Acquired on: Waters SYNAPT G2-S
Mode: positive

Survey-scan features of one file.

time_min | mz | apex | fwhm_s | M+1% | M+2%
10.13 | 759.4070 | 7.0e2 | 37 | - | -
10.13 | 759.3621 | 6.6e2 | 25 | 137 | -
10.13 | 760.3639 | 5.3e2 | 20 | - | -
10.19 | 818.4905 | 8.1e2 | 24 | - | -
10.19 | 789.0399 | 7.1e2 | 25 | - | -
10.19 | 758.0808 | 5.7e2 | 20 | - | -
10.25 | 774.4681 | 6.6e2 | 17 | - | -
10.25 | 760.1103 | 6.2e2 | 24 | - | -
10.33 | 826.4862 | 1.2e3 | 25 | 70 | -
10.33 | 760.0019 | 1.2e3 | 24 | - | -
10.33 | 744.5593 | 9.5e2 | 22 | - | -
10.33 | 786.4837 | 7.0e2 | 25 | - | -
10.33 | 780.4773 | 6.4e2 | 29 | - | -
10.33 | 663.4401 | 4.8e2 | 20 | - | -
10.39 | 826.5133 | 2.3e3 | 12 | - | -
10.39 | 805.5190 | 1.2e3 | 24 | - | -
10.39 | 820.5394 | 1.1e3 | 41 | - | -
10.39 | 813.5039 | 1.1e3 | 33 | - | -
10.39 | 802.5164 | 8.4e2 | 25 | - | -
10.39 | 771.5399 | 7.8e2 | 24 | - | -
10.39 | 800.5526 | 6.5e2 | 57 | - | -
10.39 | 811.5027 | 5.2e2 | 33 | - | -
10.39 | 802.4885 | 4.8e2 | 54 | - | -
10.47 | 831.5502 | 9.0e2 | 37 | - | -
10.47 | 822.6040 | 6.8e2 | 29 | - | -
10.47 | 794.5174 | 5.5e2 | 40 | - | -
10.53 | 794.0538 | 1.0e3 | 29 | 86 | -
10.53 | 768.5283 | 9.2e2 | 42 | - | -
10.53 | 794.4835 | 8.0e2 | 15 | - | -
10.53 | 784.4823 | 6.6e2 | 101 | - | -
10.53 | 808.5097 | 6.4e2 | 37 | - | -
10.53 | 754.4951 | 5.0e2 | 32 | - | -
10.53 | 110.0717 | 4.4e2 | 45 | - | -
10.61 | 819.0606 | 1.2e3 | 20 | 157 | -
10.61 | 817.5700 | 7.5e2 | 29 | - | -
10.61 | 282.2220 | 4.4e2 | 28 | - | -
10.67 | 834.5322 | 2.3e3 | 37 | 45 | -
10.67 | 788.5998 | 1.4e3 | 15 | - | -
10.67 | 825.5400 | 1.1e3 | 24 | - | -
10.67 | 748.5059 | 7.8e2 | 20 | - | -
10.67 | 769.5940 | 7.7e2 | 28 | - | -
10.67 | 819.5823 | 6.7e2 | 60 | - | -
10.67 | 838.5010 | 6.4e2 | 44 | - | -
10.67 | 807.0656 | 6.3e2 | 20 | - | -
10.67 | 144.0807 | 5.3e2 | 20 | - | -
10.73 | 819.0698 | 1.0e3 | 12 | 56 | -
10.73 | 827.5392 | 9.8e2 | 33 | - | -
10.73 | 776.5465 | 7.5e2 | 28 | - | -
10.73 | 673.5121 | 5.9e2 | 15 | - | -
10.73 | 811.5362 | 4.0e2 | 24 | - | -
10.81 | 776.5315 | 8.8e2 | 32 | - | -
10.81 | 637.4770 | 6.6e2 | 15 | - | -
10.81 | 623.4951 | 4.1e2 | 28 | - | -
10.87 | 768.5867 | 1.7e3 | 28 | - | -
10.87 | 813.4757 | 1.2e3 | 40 | - | -
10.87 | 765.5316 | 1.1e3 | 17 | - | -
10.87 | 842.5693 | 8.9e2 | 25 | - | -
10.87 | 150.1031 | 4.3e2 | 54 | - | -
10.95 | 842.5255 | 2.1e3 | 21 | 52 | -
10.95 | 846.5616 | 1.2e3 | 37 | - | -
10.95 | 814.4956 | 1.0e3 | 32 | - | -
10.95 | 177.1138 | 6.5e2 | 57 | - | -
10.95 | 790.5098 | 4.5e2 | 40 | - | -
10.95 | 100.9569 | 3.8e2 | 25 | - | -
10.95 | 151.1234 | 3.3e2 | 20 | - | -
11.00 | 377.1211 | 4.8e2 | 65 | - | -
11.00 | 315.1776 | 4.8e2 | 70 | - | -
11.00 | 820.5898 | 4.6e2 | 28 | - | -
11.08 | 798.5584 | 2.4e3 | 48 | 41 | -
11.08 | 797.5419 | 2.4e3 | 40 | - | -
11.08 | 778.4785 | 1.6e3 | 85 | 43 | -
11.08 | 625.5129 | 8.9e2 | 61 | - | -
11.08 | 136.0216 | 6.2e2 | 167 | - | -
11.08 | 687.5493 | 5.0e2 | 60 | - | -
11.14 | 803.5292 | 2.1e3 | 28 | - | -
11.14 | 780.5045 | 2.0e3 | 20 | - | -
11.14 | 772.5126 | 2.0e3 | 24 | - | -
11.14 | 201.0730 | 5.2e2 | 129 | - | -
11.14 | 748.4833 | 5.1e2 | 40 | - | -
11.14 | 152.1185 | 4.9e2 | 118 | - | -
11.20 | 441.2964 | 2.6e3 | 20 | - | -
11.20 | 679.4673 | 2.3e3 | 32 | - | -
11.20 | 798.5686 | 1.6e3 | 37 | 64 | -
11.20 | 775.5697 | 1.1e3 | 17 | - | -
11.20 | 520.3510 | 8.9e2 | 24 | - | -
11.20 | 718.4544 | 8.3e2 | 28 | - | -
11.20 | 743.5208 | 7.8e2 | 85 | - | -
11.20 | 125.0908 | 6.5e2 | 110 | - | -
11.20 | 737.4669 | 5.9e2 | 32 | 57 | -
11.20 | 243.1207 | 4.9e2 | 85 | - | -
11.20 | 826.4776 | 4.3e2 | 44 | - | -
11.28 | 673.4986 | 2.1e3 | 28 | - | -
11.28 | 778.4912 | 1.1e3 | 32 | - | -
11.28 | 213.1099 | 7.9e2 | 118 | - | -
11.28 | 271.1518 | 5.7e2 | 65 | - | -
11.28 | 405.1718 | 4.8e2 | 93 | - | -
11.28 | 795.5184 | 4.5e2 | 37 | - | -
11.28 | 125.0715 | 3.8e2 | 77 | - | -
11.34 | 822.5285 | 1.5e3 | 40 | - | -
11.34 | 261.1096 | 9.6e2 | 110 | - | -
